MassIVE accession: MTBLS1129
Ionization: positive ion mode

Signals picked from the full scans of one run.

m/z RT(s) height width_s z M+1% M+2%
773.149 236 1.9e4 2 - - -
774.479 236 1.8e4 2 - - -
579.867 236 1.8e4 2 - - -
774.798 236 1.3e4 1 3 80 -
581.105 236 1.1e4 2 - - -
773.486 236 9.2e3 2 - - -
587.838 236 7.4e3 1 - - -
903.892 236 6.2e3 2 - - -
595.133 236 7.6e4 2 - - -
595.631 236 2.2e4 2 - - -
586.351 236 2.1e4 2 - - -
590.869 236 1.7e4 2 - - -
596.870 236 1.7e4 2 - - -
788.816 236 1.5e4 2 3 112 -
592.112 236 1.0e4 2 - - -
579.613 236 9.8e3 2 2 101 -
774.914 236 9.5e3 6 - - -
596.368 237 6.2e4 2 - - -
594.881 237 5.4e4 2 2 88 -
596.119 237 5.2e4 2 2 74 -
597.613 237 2.8e4 2 - - -
597.362 237 2.3e4 2 2 65 -
787.162 237 2.2e4 2 3 126 -
590.620 237 1.4e4 2 2 75 -
760.582 237 1.4e4 10 - - -
582.354 237 8.4e3 1 - - -
598.843 237 7.0e3 1 - - -
598.593 237 6.7e3 1 - - -
480.499 237 6.3e3 1 - - -
481.691 237 5.8e3 1 - - -
606.637 237 2.5e4 2 - - -
801.834 237 2.3e4 2 3 118 -
798.966 237 1.6e4 2 - - -
603.116 237 1.4e4 2 - - -
602.869 237 1.1e4 2 2 72 -
490.499 237 9.8e3 1 - - -
489.509 237 9.1e3 2 - - -
486.102 237 8.2e3 1 - - -
724.990 237 7.1e3 1 - - -
606.136 237 8.5e4 2 - - -
607.375 237 7.6e4 2 - - -
605.884 237 6.5e4 2 2 86 -
607.124 237 6.0e4 2 2 75 -
608.620 237 2.9e4 3 - - -
608.370 237 2.5e4 2 2 75 -
601.879 237 2.0e4 2 - - -
607.875 237 1.8e4 2 - - -
803.483 237 1.8e4 2 3 110 -
601.628 237 1.5e4 2 2 78 -
489.304 237 1.0e4 1 - - -
609.850 237 6.7e3 1 - - -
593.359 237 6.6e3 2 - - -
950.372 237 6.4e3 3 - - -
622.620 237 6.2e3 2 - - -
618.382 238 8.5e4 2 - - -
616.892 238 8.0e4 2 2 85 -
618.129 238 7.2e4 2 2 75 -
617.643 238 3.0e4 2 - - -
816.508 238 3.0e4 2 3 115 -
618.884 238 2.3e4 2 - - -
498.113 238 1.7e4 2 - - -
612.633 238 1.7e4 2 2 83 -
946.503 238 1.5e4 3 - - -
494.903 238 1.4e4 2 - - -
614.120 238 1.4e4 2 - - -
497.320 238 1.2e4 1 - - -
613.869 238 1.2e4 2 2 65 -
494.704 238 1.1e4 2 - - -
619.625 238 3.5e4 3 - - -
619.373 238 2.7e4 2 2 83 -
612.885 238 2.5e4 2 - - -
818.158 238 1.7e4 2 - - -
499.303 238 1.5e4 1 - - -
818.825 238 1.5e4 2 - - -
499.101 238 1.4e4 2 - - -
820.148 238 1.0e4 2 - - -
633.867 238 8.7e3 2 2 80 -
620.858 238 8.3e3 1 - - -
620.605 238 8.2e3 1 - - -
272.933 238 6.9e3 5 - - -
627.898 238 8.1e4 2 2 91 -
629.136 238 7.5e4 2 2 90 -
831.520 238 5.0e4 2 - - -
507.114 238 3.5e4 2 - - -
628.653 238 3.2e4 2 - - -
831.854 238 3.1e4 2 - - -
629.886 238 2.8e4 2 2 119 -
623.890 238 2.8e4 2 - - -
832.836 238 2.6e4 2 3 105 -
508.111 238 2.1e4 2 - - -
507.907 238 2.1e4 2 - - -
507.317 238 2.0e4 2 - - -
623.638 238 1.9e4 2 2 98 -
506.128 238 1.8e4 2 - - -
503.710 238 1.6e4 2 - - -
832.190 238 1.5e4 3 - - -
508.310 238 1.5e4 2 - - -
625.129 238 1.4e4 1 - - -
505.925 238 1.4e4 2 - - -
797.379 238 1.4e4 3 - - -
615.375 238 1.2e4 2 - - -
631.863 238 1.2e4 2 - - -
604.367 238 1.0e4 3 - - -
946.634 238 9.7e3 3 - - -
515.921 239 4.2e4 3 - - -
630.634 239 4.1e4 3 - - -
502.719 239 1.4e4 2 - - -
632.116 239 8.0e3 1 - - -
506.708 239 7.5e3 1 - - -
517.313 239 7.5e3 2 - - -
640.145 239 9.1e4 2 2 86 -
639.659 239 4.6e4 2 - - -
515.720 239 4.1e4 2 - - -
845.859 239 4.0e4 2 3 133 -
516.916 239 3.4e4 2 - - -
634.897 239 3.3e4 2 - - -
516.124 239 3.1e4 2 - - -
514.932 239 3.1e4 2 - - -
516.714 239 3.0e4 2 - - -
847.512 239 2.8e4 2 3 125 -
517.117 239 2.4e4 1 - - -
512.315 239 2.4e4 1 - - -
514.731 239 2.3e4 2 - - -
515.134 239 2.2e4 2 - - -
636.134 239 2.0e4 2 1 56 -
635.150 239 1.8e4 2 - - -
512.717 239 1.6e4 2 - - -
516.322 239 1.5e4 2 - - -
511.730 239 1.5e4 2 - - -
511.327 239 1.5e4 2 - - -
642.866 239 1.2e4 1 - - -
516.494 239 9.4e3 1 - - -
626.633 239 9.0e3 1 - - -
641.639 239 4.9e4 2 - - -
641.389 239 4.2e4 2 2 72 -
525.522 239 4.2e4 2 - - -
523.535 239 4.1e4 2 - - -
651.903 239 4.0e4 2 - - -
520.330 239 2.8e4 2 - - -
512.513 239 2.3e4 2 - - -
520.132 239 2.2e4 2 - - -
525.128 239 2.1e4 2 - - -
520.533 239 1.8e4 2 - - -
642.618 239 1.3e4 2 2 78 -
513.509 239 1.3e4 1 - - -
849.504 239 1.1e4 2 - - -
526.121 239 1.1e4 1 - - -
645.370 239 8.0e3 1 - - -
524.727 240 7.9e4 2 - - -
524.527 240 7.1e4 2 - - -
860.868 240 6.7e4 2 - - -
652.644 240 5.8e4 3 - - -
523.739 240 5.5e4 2 - - -
650.664 240 5.5e4 2 - - -
524.930 240 5.1e4 2 - - -
861.201 240 4.9e4 2 - - -
862.522 240 4.9e4 2 - - -
652.895 240 4.4e4 2 - - -
523.936 240 3.8e4 2 - - -
645.904 240 3.6e4 2 - - -
521.320 240 3.5e4 2 - - -
525.924 240 3.2e4 2 - - -
521.121 240 2.9e4 2 - - -
862.856 240 2.8e4 2 - - -
521.523 240 2.4e4 2 - - -
861.535 240 2.3e4 2 - - -
646.156 240 2.2e4 2 - - -
647.142 240 2.0e4 2 - - -
637.386 240 1.9e4 2 - - -
653.875 240 1.8e4 2 - - -
637.641 240 1.7e4 2 - - -
863.188 240 1.6e4 2 - - -
653.625 240 1.6e4 2 2 52 -
863.839 240 1.4e4 2 3 96 -
525.299 240 1.4e4 2 - - -
524.140 240 1.4e4 1 - - -
529.704 240 1.1e4 2 - - -
526.297 240 7.9e3 1 - - -
139.987 240 7.7e3 26 - - -
236.999 240 6.5e3 8 - - -
532.543 240 8.4e4 2 - - -
875.875 240 6.6e4 2 - - -
661.671 240 6.5e4 2 - - -
532.344 240 6.3e4 3 - - -
532.741 240 5.9e4 2 - - -
662.909 240 5.8e4 1 - - -
663.399 240 5.6e4 2 2 85 -
656.912 240 4.6e4 2 - - -
530.128 240 4.5e4 2 - - -
876.867 240 4.3e4 2 3 149 -
529.139 240 4.1e4 2 - - -
533.932 240 3.5e4 2 - - -
656.658 240 2.8e4 1 2 93 -
530.326 240 2.7e4 1 - - -
528.934 240 2.6e4 2 - - -
658.147 240 2.3e4 2 - - -
877.861 240 2.1e4 1 - - -
545.729 240 1.6e4 2 - - -
255.945 240 9.1e3 6 - - -
534.528 240 7.9e4 2 - - -
533.733 240 7.6e4 2 - - -
889.884 240 7.6e4 2 3 139 -
672.677 240 7.0e4 2 - - -
673.915 240 6.5e4 2 - - -
667.916 240 5.0e4 2 - - -
534.727 240 4.7e4 2 - - -
537.740 240 3.3e4 2 - - -
667.662 240 3.0e4 2 - - -
669.154 240 2.2e4 2 - - -
893.188 240 2.0e4 2 3 134 -
664.634 240 1.7e4 1 2 65 -
664.152 240 1.7e4 1 - - -
878.511 240 1.7e4 1 - - -
534.107 240 1.6e4 1 - - -
535.707 240 1.5e4 1 - - -
538.509 240 1.3e4 2 - - -
536.308 240 1.2e4 2 - - -
524.318 240 1.1e4 2 - - -
678.389 240 1.0e4 2 - - -
667.383 240 1.0e4 1 - - -
674.663 241 9.0e4 3 - - -
541.143 241 8.7e4 2 - - -
674.404 241 6.6e4 2 2 89 -
891.535 241 5.9e4 2 3 122 -
551.543 241 5.2e4 2 - - -
678.919 241 4.9e4 3 - - -
547.533 241 4.8e4 2 - - -
539.135 241 3.9e4 2 - - -
675.891 241 2.8e4 2 - - -
539.927 241 2.5e4 2 - - -
659.401 241 2.2e4 2 - - -
676.142 241 2.0e4 2 - - -
543.910 241 1.5e4 2 - - -
683.681 241 8.7e4 2 - - -
904.561 241 7.3e4 2 3 158 -
546.746 241 7.2e4 2 - - -
552.338 241 7.0e4 2 - - -
906.544 241 6.9e4 2 - - -
547.740 241 6.5e4 2 - - -
684.923 241 6.2e4 2 - - -
906.881 241 5.2e4 2 - - -
550.553 241 4.7e4 2 - - -
546.545 241 4.6e4 2 - - -
552.916 241 3.5e4 2 - - -
552.541 241 3.2e4 2 - - -
907.212 241 2.9e4 2 - - -
686.896 241 2.7e4 2 - - -
688.145 241 2.6e4 2 2 105 -
686.644 241 2.4e4 2 - - -
907.864 241 2.1e4 2 3 120 -
556.115 241 1.8e4 2 - - -
689.395 241 1.4e4 2 - - -
548.311 241 1.3e4 2 - - -
560.349 242 9.0e4 2 - - -
556.542 242 8.2e4 2 - - -
921.215 242 8.2e4 3 3 96 -
696.421 242 7.3e4 2 2 102 -
695.929 242 7.3e4 2 - - -
689.924 242 6.3e4 2 - - -
556.342 242 6.2e4 2 - - -
561.340 242 4.3e4 2 - - -
553.128 242 3.7e4 2 - - -
689.676 242 3.6e4 2 2 127 -
697.901 242 3.5e4 1 - - -
922.539 242 3.3e4 2 3 99 -
557.317 242 3.1e4 2 - - -
699.405 242 3.0e4 1 - - -
699.150 242 2.7e4 1 - - -
564.923 242 2.7e4 2 - - -
690.895 242 2.6e4 3 - - -
561.518 242 2.4e4 2 - - -
924.188 242 2.3e4 2 - - -
681.670 242 2.1e4 2 - - -
936.907 242 1.8e4 1 - - -
706.933 242 8.7e4 2 2 86 -
568.165 242 7.9e4 2 - - -
935.564 242 7.9e4 2 3 120 -
570.740 242 7.2e4 2 - - -
700.933 242 7.2e4 2 - - -
564.556 242 7.1e4 2 - - -
565.146 242 7.0e4 2 1 52 -
565.550 242 6.6e4 2 - - -
557.542 242 5.9e4 2 - - -
570.528 242 5.6e4 2 - - -
570.151 242 5.4e4 2 - - -
559.357 242 5.3e4 2 - - -
564.155 242 5.1e4 2 - - -
561.736 242 4.9e4 2 - - -
559.547 242 4.2e4 2 - - -
700.683 242 4.2e4 2 2 84 -
550.733 242 3.6e4 1 - - -
570.927 242 3.6e4 2 - - -
582.532 242 3.2e4 2 - - -
697.652 242 3.2e4 2 2 73 -
554.341 242 3.1e4 1 - - -
573.728 242 3.1e4 2 - - -
708.656 242 3.1e4 2 2 73 -
937.219 242 3.0e4 2 3 130 -
708.180 242 3.0e4 2 - - -
939.196 242 2.9e4 1 - - -
570.324 242 2.8e4 2 1 57 -
681.417 242 2.7e4 2 - - -
574.725 242 2.4e4 2 - - -
710.406 242 2.2e4 2 - - -
711.409 242 1.9e4 2 - - -
571.522 242 1.8e4 1 - - -
567.122 242 1.5e4 2 - - -
899.552 242 1.2e4 2 - - -
948.584 242 9.2e4 2 3 163 -
576.968 242 9.2e4 2 - - -
717.941 242 8.7e4 2 - - -
574.353 242 8.1e4 2 - - -
572.960 242 7.0e4 2 - - -
950.240 242 6.9e4 2 3 154 -
711.942 242 6.8e4 2 - - -
554.139 242 3.5e4 2 - - -
708.907 242 3.3e4 2 1 47 -
710.161 242 3.3e4 2 2 64 -
581.535 242 3.2e4 1 - - -
702.157 242 2.9e4 2 1 49 -
571.126 242 2.3e4 2 - - -
954.208 242 2.1e4 1 - - -
567.323 242 2.0e4 1 - - -
583.154 243 8.4e4 2 - - -
718.934 243 7.7e4 2 - - -
579.346 243 7.2e4 2 - - -
578.952 243 6.0e4 1 - - -
568.348 243 5.0e4 2 - - -
562.946 243 4.8e4 2 - - -
712.195 243 4.4e4 2 - - -
589.754 243 4.0e4 2 - - -
952.225 243 3.6e4 2 - - -
713.178 243 3.6e4 2 - - -
719.667 243 3.1e4 2 2 79 -
579.133 243 2.9e4 2 - - -
583.532 243 2.9e4 1 - - -
952.555 243 2.8e4 1 - - -
719.914 243 2.7e4 1 - - -
712.911 243 2.5e4 2 - - -
575.930 243 2.3e4 2 - - -
579.931 243 2.2e4 2 - - -
584.334 243 1.8e4 1 - - -
729.436 243 9.0e4 2 2 89 -
963.262 243 8.3e4 2 3 168 -
573.362 243 8.0e4 2 - - -
575.150 243 7.9e4 2 - - -
587.759 243 7.5e4 2 - - -
964.913 243 6.8e4 2 3 135 -
575.353 243 6.1e4 2 - - -
588.538 243 5.9e4 2 - - -
723.201 243 4.7e4 3 - - -
587.937 243 4.3e4 2 - - -
579.747 243 4.2e4 2 - - -
730.920 243 3.2e4 2 - - -
590.336 243 3.2e4 2 - - -
968.550 243 3.1e4 1 - - -
732.168 243 3.0e4 2 2 82 -
703.683 243 2.8e4 2 - - -
584.736 243 2.8e4 2 - - -
588.736 243 2.7e4 1 - - -
966.564 243 2.5e4 2 3 129 -
733.422 243 2.0e4 2 - - -
492.124 243 1.6e4 1 - - -
739.950 243 9.2e4 2 2 87 -
596.562 243 8.9e4 2 - - -
977.938 243 7.9e4 2 3 171 -
596.942 243 7.7e4 2 1 42 45
979.591 243 7.3e4 2 3 116 -
588.136 243 7.0e4 2 1 47 -
577.160 243 6.8e4 3 - - -
571.751 243 6.2e4 2 - - -
586.935 243 4.8e4 2 - - -
734.205 243 4.8e4 2 - - -
499.803 243 4.4e4 1 - - -
598.563 243 4.3e4 2 - - -
600.141 243 3.9e4 2 - - -
571.951 243 3.8e4 2 - - -
597.542 243 3.7e4 2 - - -
730.672 243 3.7e4 2 2 72 -
496.142 243 3.5e4 2 - - -
496.970 243 3.2e4 1 - - -
592.336 243 3.1e4 2 - - -
580.953 243 3.1e4 3 - - -
734.927 243 3.1e4 2 2 75 -
983.220 243 3.1e4 1 - - -
981.571 243 3.1e4 1 - - -
584.934 243 2.9e4 2 - - -
593.537 243 2.7e4 1 - - -
743.427 243 2.6e4 1 - - -
732.421 243 2.5e4 1 - - -
491.632 243 2.3e4 2 - - -
580.557 243 8.9e4 2 - - -
585.964 243 8.6e4 2 - - -
733.951 243 6.6e4 2 - - -
584.160 243 6.5e4 2 - - -
597.342 243 6.3e4 2 - - -
601.344 243 5.7e4 3 1 53 -
580.756 243 5.2e4 2 - - -
596.742 243 4.4e4 2 - - -
599.144 243 4.4e4 1 - - -
